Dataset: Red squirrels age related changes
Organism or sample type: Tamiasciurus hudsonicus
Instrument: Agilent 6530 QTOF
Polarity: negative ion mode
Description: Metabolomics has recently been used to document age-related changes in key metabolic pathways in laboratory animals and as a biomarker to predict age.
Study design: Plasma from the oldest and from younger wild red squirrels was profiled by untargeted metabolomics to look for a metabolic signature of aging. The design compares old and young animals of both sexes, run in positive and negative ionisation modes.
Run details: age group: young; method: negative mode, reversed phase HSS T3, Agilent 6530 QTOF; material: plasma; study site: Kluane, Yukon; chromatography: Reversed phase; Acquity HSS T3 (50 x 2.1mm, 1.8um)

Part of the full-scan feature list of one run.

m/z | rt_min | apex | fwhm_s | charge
144.926 | 14.31 | 8.1e2 | 9 | -
228.160 | 14.36 | 1.1e3 | 5 | -
217.865 | 14.37 | 1.4e3 | 48 | -
265.853 | 14.39 | 1.3e3 | 7 | -
207.051 | 14.41 | 8.9e2 | 15 | -
146.939 | 14.44 | 1.2e3 | 10 | -
134.865 | 14.47 | 1.3e3 | 5 | -
267.850 | 14.47 | 8.7e2 | 4 | -
180.899 | 14.48 | 9.4e2 | 7 | -
134.868 | 14.49 | 1.5e3 | 3 | -
221.843 | 14.53 | 1.3e3 | 44 | -
347.186 | 14.59 | 2.2e3 | 5 | -
233.861 | 14.59 | 8.7e2 | 9 | -
146.940 | 14.67 | 1.1e3 | 5 | -
667.332 | 14.67 | 1.0e3 | 4 | 1
269.839 | 14.68 | 1.5e3 | 56 | -
255.822 | 14.69 | 3.4e3 | 155 | -
130.948 | 14.69 | 2.7e3 | 30 | -
259.816 | 14.71 | 1.3e3 | 64 | -
217.864 | 14.74 | 1.2e3 | 14 | -
146.938 | 14.74 | 1.2e3 | 5 | -
164.835 | 14.75 | 1.0e3 | 5 | -
239.904 | 14.75 | 8.1e2 | 13 | -
221.846 | 14.78 | 1.2e3 | 5 | -
221.082 | 14.81 | 3.1e3 | 5 | -
134.890 | 14.82 | 9.9e2 | 6 | -
197.809 | 14.82 | 9.7e2 | 14 | -
211.917 | 14.83 | 7.9e2 | 12 | -
614.330 | 14.84 | 2.4e3 | 8 | 1
269.839 | 14.84 | 1.4e3 | 13 | -
201.889 | 14.89 | 1.2e3 | 20 | -
206.972 | 14.89 | 9.6e2 | 77 | -
233.859 | 14.89 | 8.2e2 | 6 | -
161.850 | 14.89 | 8.0e2 | 20 | -
207.139 | 14.90 | 2.1e3 | 6 | 1
217.865 | 14.94 | 1.6e3 | 28 | -
144.924 | 14.94 | 1.1e3 | 46 | -
146.936 | 14.94 | 9.7e2 | 6 | -
257.819 | 14.98 | 3.4e3 | 154 | -
179.055 | 14.98 | 8.6e2 | 35 | -
233.863 | 14.99 | 1.0e3 | 24 | -
207.932 | 15.00 | 1.6e3 | 26 | -
271.835 | 15.01 | 1.3e3 | 79 | -
269.839 | 15.03 | 1.6e3 | 128 | -
146.939 | 15.04 | 1.2e3 | 29 | -
614.331 | 15.05 | 2.3e3 | 9 | 1
179.841 | 15.06 | 8.0e2 | 23 | -
165.053 | 15.08 | 8.5e2 | 6 | -
113.989 | 15.08 | 8.3e2 | 27 | -
134.891 | 15.09 | 1.1e3 | 22 | -
215.128 | 15.10 | 2.4e3 | 5 | -
259.816 | 15.10 | 1.3e3 | 57 | -
235.926 | 15.10 | 1.2e3 | 18 | -
253.143 | 15.10 | 9.8e2 | 11 | -
279.867 | 15.11 | 8.7e2 | 40 | -
119.945 | 15.12 | 8.6e2 | 78 | -
207.051 | 15.15 | 1.0e3 | 12 | -
968.004 | 15.16 | 8.3e2 | 6 | -
232.914 | 15.17 | 8.1e2 | 10 | -
134.866 | 15.19 | 1.7e3 | 29 | -
235.923 | 15.19 | 8.6e2 | 9 | -
207.931 | 15.20 | 1.5e3 | 12 | -
242.945 | 15.20 | 1.8e3 | 96 | -
127.870 | 15.20 | 8.3e2 | 21 | -
233.862 | 15.22 | 9.7e2 | 21 | -
251.096 | 15.24 | 3.4e3 | 16 | 1
170.871 | 15.24 | 9.2e2 | 21 | -
289.109 | 15.27 | 1.8e3 | 7 | -
309.171 | 15.27 | 9.4e2 | 6 | -
119.907 | 15.28 | 8.5e2 | 35 | -
166.923 | 15.28 | 8.4e2 | 29 | -
242.948 | 15.29 | 1.7e3 | 4 | -
145.930 | 15.30 | 1.0e3 | 63 | -
193.088 | 15.30 | 1.9e3 | 7 | -
614.330 | 15.31 | 1.3e3 | 5 | -
360.238 | 15.31 | 9.0e2 | 6 | -
207.930 | 15.35 | 1.4e3 | 9 | -
164.835 | 15.35 | 1.1e3 | 30 | -
197.808 | 15.38 | 1.0e3 | 19 | -
221.843 | 15.39 | 1.3e3 | 104 | -
146.940 | 15.39 | 1.1e3 | 3 | -
271.835 | 15.40 | 1.3e3 | 56 | -
161.046 | 15.43 | 1.2e3 | 15 | -
199.133 | 15.45 | 1.6e3 | 6 | -
239.902 | 15.45 | 8.1e2 | 7 | -
161.850 | 15.46 | 8.1e2 | 18 | -
207.102 | 15.47 | 1.1e3 | 12 | -
217.865 | 15.48 | 1.3e3 | 30 | -
235.926 | 15.50 | 1.0e3 | 34 | -
251.093 | 15.51 | 2.6e3 | 12 | 1
207.050 | 15.51 | 8.5e2 | 33 | -
146.938 | 15.52 | 1.0e3 | 4 | -
329.139 | 15.53 | 1.7e3 | 5 | -
982.989 | 15.59 | 3.2e3 | 2 | -
248.960 | 15.59 | 1.9e3 | 27 | -
958.973 | 15.59 | 1.1e3 | 4 | -
129.128 | 15.60 | 2.1e3 | 8 | -
207.932 | 15.60 | 1.4e3 | 12 | -
391.212 | 15.61 | 8.1e2 | 4 | -
180.902 | 15.61 | 7.9e2 | 8 | -
173.118 | 15.64 | 1.8e3 | 9 | -
170.870 | 15.67 | 8.7e2 | 73 | -
219.847 | 15.70 | 1.9e3 | 124 | -
267.848 | 15.70 | 1.3e3 | 76 | -
134.865 | 15.71 | 1.6e3 | 159 | -
207.931 | 15.71 | 1.3e3 | 6 | -
363.182 | 15.71 | 1.0e3 | 5 | -
265.852 | 15.76 | 1.8e3 | 13 | -
201.889 | 15.76 | 1.0e3 | 45 | -
180.899 | 15.76 | 8.7e2 | 90 | -
223.133 | 15.77 | 1.0e3 | 8 | -
187.873 | 15.77 | 1.0e3 | 37 | -
206.973 | 15.77 | 8.4e2 | 20 | -
209.834 | 15.80 | 1.7e3 | 152 | -
173.926 | 15.80 | 8.5e2 | 65 | -
313.122 | 15.82 | 8.6e2 | 3 | -
968.005 | 15.84 | 1.9e3 | 6 | -
384.933 | 15.84 | 1.0e3 | 7 | -
232.914 | 15.84 | 8.1e2 | 12 | -
170.943 | 15.85 | 8.2e2 | 27 | -
207.932 | 15.87 | 1.2e3 | 12 | -
149.993 | 15.87 | 1.0e3 | 5 | -
146.940 | 15.88 | 1.1e3 | 6 | -
805.984 | 15.88 | 8.9e2 | 7 | -
520.909 | 15.90 | 2.1e3 | 6 | -
155.006 | 15.90 | 8.5e2 | 8 | -
289.120 | 15.91 | 1.5e3 | 7 | -
321.132 | 15.92 | 2.6e3 | 5 | 1
242.945 | 15.92 | 1.7e3 | 12 | -
311.104 | 15.92 | 1.3e3 | 4 | -
209.154 | 15.94 | 2.9e3 | 5 | 1
269.139 | 15.95 | 2.1e3 | 10 | -
310.162 | 16.00 | 8.3e2 | 4 | -
146.938 | 16.00 | 1.3e3 | 16 | -
152.979 | 16.01 | 9.3e2 | 11 | -
207.052 | 16.01 | 8.6e2 | 15 | -
206.971 | 16.03 | 8.3e2 | 9 | -
308.065 | 16.04 | 1.2e3 | 21 | -
185.118 | 16.05 | 2.0e3 | 6 | -
117.929 | 16.06 | 1.2e3 | 23 | -
179.054 | 16.07 | 8.1e2 | 7 | -
242.945 | 16.10 | 1.8e3 | 17 | -
235.925 | 16.13 | 1.2e3 | 59 | -
203.882 | 16.14 | 8.6e2 | 6 | -
281.864 | 16.16 | 8.4e2 | 12 | -
384.934 | 16.17 | 8.4e2 | 7 | -
982.991 | 16.19 | 3.4e3 | 5 | 1
520.910 | 16.19 | 2.0e3 | 5 | -
119.135 | 16.19 | 2.0e3 | 4 | -
216.936 | 16.19 | 1.0e3 | 6 | -
206.973 | 16.22 | 8.1e2 | 26 | -
238.932 | 16.25 | 8.5e2 | 55 | -
207.931 | 16.25 | 1.5e3 | 32 | -
233.863 | 16.27 | 1.1e3 | 51 | -
279.867 | 16.27 | 1.0e3 | 39 | -
272.186 | 16.30 | 9.1e2 | 6 | -
146.938 | 16.31 | 1.1e3 | 3 | -
119.134 | 16.32 | 2.1e3 | 3 | -
792.855 | 16.32 | 8.4e2 | 6 | -
520.911 | 16.34 | 2.1e3 | 7 | -
656.886 | 16.34 | 9.6e2 | 7 | -
982.990 | 16.35 | 3.6e3 | 7 | 1
248.961 | 16.35 | 2.4e3 | 14 | -
242.945 | 16.35 | 2.2e3 | 114 | -
68.996 | 16.35 | 1.6e3 | 8 | -
61.989 | 16.35 | 8.1e2 | 13 | -
155.010 | 16.36 | 2.4e3 | 6 | -
187.023 | 16.36 | 1.9e3 | 3 | -
216.935 | 16.36 | 1.6e3 | 8 | -
237.934 | 16.36 | 1.1e3 | 6 | -
157.009 | 16.36 | 1.1e3 | 6 | -
247.965 | 16.36 | 9.5e2 | 6 | -
281.870 | 16.36 | 8.5e2 | 3 | -
166.923 | 16.38 | 9.1e2 | 38 | -
233.029 | 16.39 | 2.6e3 | 7 | -
113.081 | 16.39 | 8.7e2 | 325 | -
187.875 | 16.40 | 9.0e2 | 5 | -
288.620 | 16.45 | 2.0e3 | 127 | -
187.872 | 16.45 | 7.9e2 | 9 | -
634.301 | 16.46 | 9.0e2 | 4 | -
146.936 | 16.47 | 1.3e3 | 8 | -
279.867 | 16.47 | 9.7e2 | 4 | -
155.005 | 16.48 | 8.1e2 | 6 | -
455.229 | 16.51 | 2.8e3 | 5 | 1
187.134 | 16.52 | 1.4e3 | 5 | -
285.135 | 16.53 | 1.2e3 | 4 | -
207.051 | 16.55 | 8.0e2 | 10 | -
173.925 | 16.55 | 7.9e2 | 23 | -
275.165 | 16.57 | 2.2e3 | 6 | -
982.991 | 16.60 | 3.3e3 | 3 | 1
233.030 | 16.60 | 1.7e3 | 2 | -
218.958 | 16.60 | 8.1e2 | 4 | -
110.978 | 16.62 | 1.1e3 | 4 | -
431.172 | 16.62 | 9.2e2 | 5 | -
239.129 | 16.65 | 3.5e3 | 5 | -
144.924 | 16.65 | 1.6e3 | 71 | -
232.914 | 16.66 | 8.6e2 | 8 | -
203.886 | 16.70 | 8.1e2 | 8 | -
235.926 | 16.71 | 1.0e3 | 12 | -
211.134 | 16.72 | 2.0e3 | 4 | 1
229.144 | 16.72 | 1.1e3 | 5 | -
281.866 | 16.72 | 8.5e2 | 3 | -
190.928 | 16.74 | 2.1e3 | 392 | -
267.847 | 16.74 | 1.1e3 | 6 | -
323.186 | 16.77 | 1.1e3 | 4 | -
155.004 | 16.77 | 9.7e2 | 10 | -
628.345 | 16.78 | 1.5e3 | 8 | -
311.083 | 16.82 | 1.3e3 | 6 | -
207.931 | 16.83 | 1.5e3 | 50 | -
136.862 | 16.85 | 8.3e2 | 14 | -
173.928 | 16.85 | 7.9e2 | 2 | -
242.948 | 16.85 | 1.8e3 | 8 | -
221.843 | 16.86 | 1.4e3 | 66 | -
101.935 | 16.90 | 8.3e2 | 7 | -
373.140 | 16.90 | 8.4e2 | 5 | -
146.939 | 16.91 | 1.4e3 | 43 | -
207.052 | 16.91 | 9.7e2 | 29 | -
455.227 | 16.92 | 8.6e2 | 5 | -
173.926 | 16.94 | 8.9e2 | 6 | -
365.209 | 16.95 | 1.6e3 | 6 | 1
596.321 | 16.95 | 9.6e2 | 6 | -
289.121 | 16.95 | 8.3e2 | 4 | -
397.221 | 16.95 | 1.5e3 | 12 | -
206.972 | 16.97 | 8.8e2 | 10 | -
259.816 | 16.98 | 1.0e3 | 39 | -
166.924 | 16.98 | 9.4e2 | 12 | -
211.918 | 16.98 | 8.7e2 | 5 | -
344.178 | 17.00 | 8.8e2 | 5 | -
189.869 | 17.01 | 9.3e2 | 12 | -
187.874 | 17.02 | 1.1e3 | 72 | -
170.870 | 17.02 | 9.4e2 | 28 | -
327.218 | 17.03 | 1.3e3 | 7 | -
235.924 | 17.03 | 1.1e3 | 23 | -
345.228 | 17.04 | 1.2e3 | 6 | -
628.349 | 17.05 | 9.3e2 | 2 | -
217.865 | 17.07 | 1.6e3 | 94 | -
136.891 | 17.07 | 8.2e2 | 7 | -
279.867 | 17.08 | 1.1e3 | 44 | -
173.925 | 17.08 | 9.4e2 | 36 | -
119.944 | 17.08 | 9.1e2 | 45 | -
211.917 | 17.10 | 8.5e2 | 67 | -
307.116 | 17.13 | 8.4e2 | 3 | -
232.914 | 17.14 | 8.4e2 | 11 | -
201.149 | 17.14 | 8.2e2 | 8 | -
185.117 | 17.14 | 8.1e2 | 7 | -
267.848 | 17.18 | 1.3e3 | 59 | -
281.867 | 17.19 | 8.5e2 | 6 | -
215.869 | 17.20 | 2.0e3 | 218 | -
146.938 | 17.20 | 1.1e3 | 12 | -
628.346 | 17.20 | 8.8e2 | 6 | -
345.227 | 17.20 | 1.3e3 | 9 | 1
295.110 | 17.21 | 2.2e3 | 5 | 1
365.208 | 17.21 | 1.4e3 | 6 | -
233.862 | 17.22 | 1.4e3 | 67 | -
310.931 | 17.23 | 8.6e2 | 30 | -
235.858 | 17.23 | 8.4e2 | 24 | -
235.926 | 17.23 | 8.4e2 | 6 | -
215.164 | 17.23 | 8.4e2 | 5 | -
327.217 | 17.32 | 1.1e3 | 8 | -
347.187 | 17.34 | 2.2e3 | 4 | 1
594.307 | 17.34 | 1.6e3 | 7 | -
594.303 | 17.35 | 1.3e3 | 6 | 1
397.221 | 17.35 | 1.1e3 | 9 | -
255.079 | 17.35 | 1.7e3 | 5 | -
119.908 | 17.36 | 1.3e3 | 13 | -
207.931 | 17.38 | 1.3e3 | 17 | -
365.206 | 17.38 | 9.3e2 | 7 | -
235.924 | 17.39 | 1.2e3 | 34 | -
281.864 | 17.39 | 8.5e2 | 39 | -
203.884 | 17.40 | 8.6e2 | 46 | -
365.210 | 17.40 | 8.6e2 | 7 | -
235.927 | 17.40 | 9.2e2 | 10 | -
119.943 | 17.42 | 8.3e2 | 7 | -
391.180 | 17.44 | 1.6e3 | 9 | -
345.228 | 17.45 | 1.3e3 | 6 | -
377.160 | 17.46 | 1.0e3 | 6 | -
164.836 | 17.46 | 8.6e2 | 60 | -
325.201 | 17.46 | 8.6e2 | 5 | -
359.170 | 17.47 | 1.7e3 | 5 | -
209.834 | 17.48 | 1.7e3 | 219 | -
217.866 | 17.48 | 1.2e3 | 4 | -
453.210 | 17.48 | 9.2e2 | 4 | -
197.808 | 17.51 | 9.0e2 | 20 | -
145.929 | 17.53 | 1.1e3 | 66 | -
361.164 | 17.58 | 1.3e3 | 6 | -
211.133 | 17.58 | 1.2e3 | 4 | -
345.227 | 17.59 | 1.1e3 | 5 | -
329.151 | 17.59 | 1.1e3 | 5 | -
259.818 | 17.59 | 9.3e2 | 8 | -
388.269 | 17.60 | 8.8e2 | 6 | -
232.916 | 17.60 | 8.1e2 | 21 | -
203.884 | 17.61 | 8.3e2 | 15 | -
281.864 | 17.62 | 8.6e2 | 15 | -
189.871 | 17.62 | 7.9e2 | 57 | -
391.180 | 17.63 | 9.9e2 | 5 | -
120.039 | 17.64 | 7.9e2 | 10 | -
541.338 | 17.67 | 1.9e3 | 5 | 1
265.855 | 17.67 | 1.1e3 | 5 | -
136.894 | 17.68 | 8.8e2 | 31 | -
594.305 | 17.69 | 7.9e2 | 5 | -
411.194 | 17.70 | 2.1e3 | 6 | -
310.930 | 17.71 | 9.0e2 | 15 | -
956.967 | 17.71 | 8.4e2 | 5 | -
173.924 | 17.71 | 8.3e2 | 4 | -
187.873 | 17.72 | 1.0e3 | 15 | -
180.899 | 17.75 | 8.3e2 | 21 | -
146.938 | 17.76 | 1.2e3 | 29 | -
309.170 | 17.77 | 3.1e3 | 6 | 1
325.202 | 17.77 | 1.4e3 | 5 | -
136.897 | 17.77 | 8.2e2 | 6 | -
207.928 | 17.78 | 1.0e3 | 12 | -
596.320 | 17.78 | 9.1e2 | 7 | -
164.836 | 17.79 | 9.7e2 | 9 | -
207.932 | 17.82 | 1.2e3 | 8 | -
391.180 | 17.82 | 1.0e3 | 5 | -
125.873 | 17.83 | 1.4e3 | 186 | -
154.999 | 17.85 | 8.5e2 | 7 | -
129.975 | 17.86 | 8.1e2 | 21 | -
329.234 | 17.86 | 9.1e2 | 13 | -
136.893 | 17.87 | 8.2e2 | 6 | -
584.275 | 17.93 | 9.0e2 | 5 | 1
211.919 | 17.95 | 9.3e2 | 10 | -
92.928 | 17.96 | 1.1e3 | 11 | -
235.858 | 17.96 | 1.0e3 | 33 | -
221.843 | 17.96 | 1.3e3 | 44 | -
207.929 | 17.96 | 1.2e3 | 14 | -
189.871 | 17.96 | 9.4e2 | 21 | -
104.954 | 17.97 | 9.4e2 | 7 | -
179.057 | 18.00 | 7.9e2 | 6 | -
221.946 | 18.01 | 2.9e3 | 421 | -
187.874 | 18.01 | 1.2e3 | 49 | -
180.899 | 18.01 | 8.4e2 | 63 | -
506.252 | 18.02 | 9.8e2 | 4 | -
281.864 | 18.02 | 9.3e2 | 31 | -
145.932 | 18.03 | 8.3e2 | 3 | -
119.944 | 18.05 | 8.4e2 | 85 | -
259.816 | 18.06 | 1.1e3 | 56 | -
612.316 | 18.06 | 1.6e3 | 6 | 1
584.272 | 18.08 | 9.8e2 | 4 | -
146.938 | 18.09 | 1.4e3 | 21 | -
393.194 | 18.09 | 1.0e3 | 8 | -
170.870 | 18.10 | 1.0e3 | 85 | -
233.862 | 18.11 | 1.5e3 | 44 | -
207.933 | 18.11 | 1.1e3 | 6 | -
525.343 | 18.11 | 2.3e3 | 5 | 1
238.931 | 18.11 | 9.0e2 | 102 | -
243.160 | 18.13 | 1.1e3 | 4 | -
179.057 | 18.14 | 9.2e2 | 3 | -
134.892 | 18.15 | 1.9e3 | 91 | -
207.929 | 18.15 | 9.5e2 | 3 | -
586.288 | 18.16 | 1.3e3 | 8 | 1
506.252 | 18.16 | 9.1e2 | 5 | -
393.198 | 18.16 | 8.9e2 | 5 | -
134.864 | 18.18 | 1.6e3 | 15 | -
179.055 | 18.19 | 7.9e2 | 19 | -
207.932 | 18.20 | 1.4e3 | 7 | -
309.172 | 18.21 | 8.7e2 | 7 | -
281.861 | 18.22 | 7.9e2 | 5 | -
508.266 | 18.25 | 9.9e2 | 4 | -
286.130 | 18.29 | 1.9e3 | 20 | -
145.931 | 18.30 | 1.0e3 | 5 | -
263.166 | 18.30 | 1.0e3 | 4 | -
195.817 | 18.30 | 8.2e2 | 5 | -
213.149 | 18.31 | 1.1e3 | 5 | -
263.163 | 18.31 | 1.0e3 | 5 | -
166.923 | 18.31 | 8.6e2 | 35 | -
211.917 | 18.31 | 8.4e2 | 31 | -
155.000 | 18.32 | 8.7e2 | 15 | -
146.939 | 18.36 | 9.8e2 | 4 | -
531.310 | 18.36 | 2.0e3 | 5 | 1
242.945 | 18.37 | 1.9e3 | 49 | -
207.929 | 18.40 | 1.2e3 | 14 | -
232.915 | 18.41 | 9.2e2 | 5 | -
203.886 | 18.41 | 9.0e2 | 6 | -
281.864 | 18.42 | 8.6e2 | 10 | -
134.864 | 18.43 | 1.8e3 | 10 | -
136.895 | 18.44 | 8.5e2 | 9 | -
235.924 | 18.46 | 1.2e3 | 6 | -
197.809 | 18.48 | 9.3e2 | 62 | -
127.870 | 18.49 | 1.1e3 | 15 | -
146.938 | 18.51 | 1.2e3 | 16 | -
194.080 | 18.51 | 8.8e2 | 8 | -
310.930 | 18.51 | 8.2e2 | 58 | -
325.121 | 18.53 | 1.2e3 | 5 | -
481.165 | 18.54 | 2.4e3 | 5 | -
483.164 | 18.54 | 1.1e3 | 3 | -
559.294 | 18.54 | 8.8e2 | 10 | -
582.270 | 18.54 | 7.9e2 | 3 | -
134.864 | 18.55 | 1.4e3 | 10 | -
317.964 | 18.55 | 1.1e3 | 5 | -
319.960 | 18.55 | 9.1e2 | 5 | -
319.962 | 18.57 | 1.0e3 | 4 | -
471.179 | 18.58 | 2.0e3 | 6 | 1
165.894 | 18.58 | 8.8e2 | 37 | -
503.189 | 18.59 | 2.9e3 | 5 | 1
493.164 | 18.59 | 1.2e3 | 5 | -
271.837 | 18.60 | 1.3e3 | 4 | -
221.844 | 18.60 | 1.2e3 | 23 | -
504.189 | 18.60 | 9.0e2 | 6 | -
267.848 | 18.61 | 1.3e3 | 52 | -
